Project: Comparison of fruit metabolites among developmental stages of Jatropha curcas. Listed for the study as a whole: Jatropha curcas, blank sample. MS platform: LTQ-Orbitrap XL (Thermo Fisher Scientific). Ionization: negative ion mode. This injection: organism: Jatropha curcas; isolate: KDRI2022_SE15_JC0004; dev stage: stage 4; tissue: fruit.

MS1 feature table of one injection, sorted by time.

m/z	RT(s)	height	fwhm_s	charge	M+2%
1293.419	384	1.1e5	8	-	-
1307.915	384	7.8e4	12	2	-
354.999	384	7.4e4	7	-	-
1246.389	386	1.0e5	12	-	-
404.104	387	6.3e5	20	1	-
387.102	387	2.0e5	22	1	-
387.127	387	1.4e5	17	-	-
1417.443	387	8.9e4	13	-	-
565.071	389	1.7e5	18	-	-
1416.441	389	9.4e4	10	2	-
387.105	391	4.1e5	8	1	-
729.206	391	3.3e5	12	1	-
387.123	391	3.0e5	18	-	-
683.205	391	3.0e5	15	1	-
514.177	391	2.5e5	12	-	-
729.255	391	2.5e5	13	-	-
341.101	391	1.7e5	10	-	-
387.130	391	1.5e5	15	-	-
387.094	391	1.1e5	15	-	-
856.292	391	9.0e4	10	-	-
729.288	391	8.2e4	10	-	-
1136.859	391	7.9e4	13	-	-
199.074	391	7.6e4	42	-	-
899.279	392	4.1e5	17	2	-
1074.327	392	1.5e5	13	2	-
1245.383	392	1.3e5	10	2	-
732.207	392	1.1e5	15	-	-
903.193	394	6.8e5	15	1	63
896.738	394	6.0e5	8	2	-
236.077	394	5.9e5	17	-	-
1067.796	394	5.4e5	8	2	-
1238.854	394	3.7e5	7	2	-
920.308	394	3.5e5	8	1	-
1409.911	394	2.5e5	7	2	-
341.095	394	2.2e5	15	1	-
842.313	394	2.0e5	7	-	-
775.224	394	1.9e5	10	-	-
639.198	394	1.7e5	10	-	-
1109.301	394	1.5e5	10	-	-
667.193	394	1.5e5	12	1	-
